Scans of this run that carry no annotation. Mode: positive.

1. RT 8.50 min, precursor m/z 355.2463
strong (>30%): 130.0695 184.8415 227.1939 266.7675 268.2780 294.2946 309.2821 312.2855 313.2886 314.2971 319.3347 327.2901 331.2933 331.3198 337.3546 338.2069 353.2757 353.3094

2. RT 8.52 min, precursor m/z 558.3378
strong (>30%): 524.3606 524.8657
medium (5-30%): 162.9447 352.8993 355.2444 370.2756 423.1720 428.1954 471.3687 492.2385 524.2841 525.3688 532.8453 534.8227 555.3598 555.7876 555.8674 558.3372

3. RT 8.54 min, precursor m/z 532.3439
strong (>30%): 177.0806 237.1501 395.1777 395.2291 395.7357 423.2569 427.2664 434.2889 492.2339 496.3447 507.2813 508.6584 511.4588 512.3594 529.3278 529.3618 529.4296 529.4985

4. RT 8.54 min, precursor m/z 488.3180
strong (>30%): 155.0529 205.1204 218.2159 226.9515 243.1242 348.6641 351.1623 351.7182 355.2582 357.2643 362.9219 367.2191 374.0548 404.0300 458.3380 482.1693 485.3650 486.3474

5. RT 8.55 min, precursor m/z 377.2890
strong (>30%): 106.9525 147.9344 158.9658 242.9288 260.8877 307.1548 309.3387 325.1016 333.2734 334.3134 337.9295 343.9639 375.1874 375.2491 375.3224

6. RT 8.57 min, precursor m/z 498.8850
strong (>30%): 169.1954 226.9505 362.9309 466.3156 476.7733 497.3583
medium (5-30%): 227.9529 244.9677 277.1756 299.1874 300.8456 373.2827 380.3668 413.3197 430.9285 440.3276 466.8087 497.3224

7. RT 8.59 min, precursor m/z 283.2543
strong (>30%): 135.1206 149.1306 219.2081 220.2184 237.2215
medium (5-30%): 101.0663 103.0367 136.1218 137.1362 150.1354 167.1381 178.9257 179.8240 191.1781 224.0251 238.2237 276.0730 281.1344

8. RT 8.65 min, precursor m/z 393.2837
strong (>30%): 113.1272 117.9253 119.0909 131.9646 133.0919 148.9643 149.0236 150.0301 167.0347 192.1227 221.8817 226.9383 243.8839 273.2552 279.1629 350.8137 354.4352 391.2487

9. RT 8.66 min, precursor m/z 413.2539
strong (>30%): 159.1158 175.1465 301.1484 314.2932 366.3983 371.0533 371.3601 395.3759 396.3919 411.3103 411.3484
medium (5-30%): 161.1231 297.2689 304.6717 324.6629 369.3454 405.4381 409.0731

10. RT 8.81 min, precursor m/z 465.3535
strong (>30%): 91.1058 123.1189 195.1223 226.9456 233.9175 299.1591 340.7403 341.2365 348.3767 377.8353 381.3019 416.8546 421.3448 425.3170 432.4311 435.8233 450.4281 463.2923

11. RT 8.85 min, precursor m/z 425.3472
strong (>30%): 135.0766 158.9604 162.1988 190.0790 192.0929 242.9283 257.9380 264.2800 266.8553 374.0310 380.0788 384.9646 423.2351

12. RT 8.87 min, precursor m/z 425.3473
strong (>30%): 158.9657 171.1246 226.9484 236.1030 243.9349 256.9294 283.2394 297.3144 309.0657 331.3939 357.1476 358.2731 362.7399 382.2677 386.1064 387.1709 402.8187 422.3397

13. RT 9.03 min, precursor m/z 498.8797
strong (>30%): 226.9492 362.9255
medium (5-30%): 137.1287 182.0884 182.8923 228.9515 294.9391 350.1912 373.2101 423.2867 430.9042 431.9047 434.8963 496.3371 496.4216 496.8075 497.2911 497.3500

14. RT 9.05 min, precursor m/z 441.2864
strong (>30%): 150.0646 262.9484 281.2257 291.9568 306.8888 371.1723 408.7151 414.8216 421.3982 425.3953 425.4569 438.2661 438.5002 439.7632
medium (5-30%): 330.2490 369.3073 397.3238 439.5143

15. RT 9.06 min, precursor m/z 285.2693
strong (>30%): 111.1146 217.0405 241.1102 243.1418 257.2459 258.2488 259.2560 275.2603
medium (5-30%): 192.8712 216.9262 257.7807

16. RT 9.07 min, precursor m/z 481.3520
strong (>30%): 217.1109 265.1051 297.2068 365.2813 366.2854 407.2921 423.3250 439.3661 441.2848 442.2913 478.3637 479.2914
medium (5-30%): 214.0280 339.2538 424.3199 463.4120 470.1588 479.3611

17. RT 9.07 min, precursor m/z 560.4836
strong (>30%): 259.9968 301.7152 303.2175 354.8816 489.3921 493.1064 495.3320 497.4028 511.8392 541.4381 556.9135 557.3786 557.4819 557.6841 557.7405 558.3903 558.4327 558.5257

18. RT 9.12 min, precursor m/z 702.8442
strong (>30%): 158.9659 226.9484 312.3070 318.2725 362.9328 430.9126 431.9219 498.8940 566.8845 634.8674 658.0670 659.0803 682.7578 700.6545
medium (5-30%): 82.0946 545.3929 641.6708 700.7398

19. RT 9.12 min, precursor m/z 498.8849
strong (>30%): 226.9489 227.9595
medium (5-30%): 90.9808 137.0198 158.9624 159.0359 210.1101 287.8400 362.9288 363.9118 390.8134 391.3251 428.7318 430.9155 457.3239 478.7093 496.4905 497.3033

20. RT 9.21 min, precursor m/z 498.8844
strong (>30%): 226.9516 362.9264
medium (5-30%): 151.1785 158.9613 184.8901 212.0094 226.7440 272.9040 294.9422 363.9188 422.3099 429.1928 430.9048 457.1019 458.3495 495.4170 495.8513 497.3501

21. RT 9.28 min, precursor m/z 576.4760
strong (>30%): 215.7983 226.9467 279.1555 332.1781 372.6867 400.7132 438.1848 441.3193 482.3098 491.7930 535.3588 536.3263 554.3220 555.2830 573.4054 573.4578 574.4106 574.9172

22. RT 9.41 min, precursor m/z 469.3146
strong (>30%): 207.8760 258.9156 267.9833 270.9794 285.2473 298.3289 360.3266 369.7801 405.1920 428.3459 466.3737 466.5235 467.3134 467.3780 467.7997
medium (5-30%): 264.9326 334.7551 336.6696

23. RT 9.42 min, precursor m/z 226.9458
strong (>30%): 158.9623
medium (5-30%): 90.9749 136.0565 143.9521 159.0328 159.9704 160.0862 160.9637 182.9706 211.1318 211.7830 212.1249 225.0176 225.1161 225.1411

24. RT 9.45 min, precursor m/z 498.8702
strong (>30%): 226.9510 362.9245
medium (5-30%): 158.9643 162.9426 178.2265 192.9742 228.9527 270.2413 275.2044 296.9953 305.8932 363.9217 430.9146 478.4668 479.2561 495.4581 496.2647 496.3125

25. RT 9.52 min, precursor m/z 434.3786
strong (>30%): 226.9506 227.9557 306.0902 318.8502 399.3409 405.2771 432.3519
medium (5-30%): 184.9114 228.9577 229.8560 388.8352 431.3427 432.7866
weak (<5%): 209.9477

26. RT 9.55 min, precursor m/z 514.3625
strong (>30%): 142.9436 226.9458 242.9257 243.9429 369.4478 394.0408 445.2803 445.3139 447.8932 471.3285 497.4866 511.2715 511.3570

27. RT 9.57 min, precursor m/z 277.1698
strong (>30%): 78.9511 229.9681 257.0785 275.1398
medium (5-30%): 184.1276 236.1084

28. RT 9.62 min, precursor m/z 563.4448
strong (>30%): 226.9501 362.9226 430.9112
medium (5-30%): 139.1123 158.9653 223.9469 228.9486 256.2330 264.2630 294.9346 342.8187 431.9008 488.8854 545.5254 560.2245 561.2755 561.4142 561.8510

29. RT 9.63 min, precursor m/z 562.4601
strong (>30%): 218.7475 223.7566 226.9571 294.9355 311.3290 324.2647 362.9211 362.9887 424.1683 430.9203 431.3556 498.9089 528.8598 559.4313 559.4420 560.3583 560.4495 560.6918

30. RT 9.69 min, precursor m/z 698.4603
strong (>30%): 158.9668 226.9522 430.9159 566.8924 696.4471
medium (5-30%): 191.0683 362.9268 432.9290 498.9131 664.9334 669.4772 674.0279 681.7179 693.1617 694.7399 695.0075 695.4588 695.7581

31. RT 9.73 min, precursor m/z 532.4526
strong (>30%): 158.9652 226.9523 256.2493 294.2122 303.2187 326.8972 331.6826 362.9299 415.9449 460.2173 493.3233 495.8330 509.5232 513.2679 515.4346 529.3639 529.4152 529.5101

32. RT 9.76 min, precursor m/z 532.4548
strong (>30%): 158.9602 226.9470 227.2086 274.1908 278.2031 362.9249 381.2942 395.2158 416.9319 430.9137 435.1422 463.1896 485.4553 498.9146 529.3663 529.4958 530.3950
medium (5-30%): 528.8691

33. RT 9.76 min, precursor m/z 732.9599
strong (>30%): 698.4858 698.9843 699.4871
medium (5-30%): 158.9637 226.9476 294.9350 340.2115 355.1669 362.9228 430.9157 498.8958 634.8720 700.0152 703.8647 708.0583 712.8275 716.4508 718.5567

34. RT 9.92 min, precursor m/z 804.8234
strong (>30%): 158.9655 226.9489 634.8678 770.8602
medium (5-30%): 246.1304 272.0035 362.9258 430.9157 435.1588 448.4197 498.8921 699.4781 702.8680 718.8234 744.8228 780.4147 786.4925 799.8725

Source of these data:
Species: Homo sapiens
Acquired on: maXis
Preparation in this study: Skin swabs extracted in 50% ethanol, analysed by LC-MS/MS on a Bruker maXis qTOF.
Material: facial skin swab
Time: day 4
Data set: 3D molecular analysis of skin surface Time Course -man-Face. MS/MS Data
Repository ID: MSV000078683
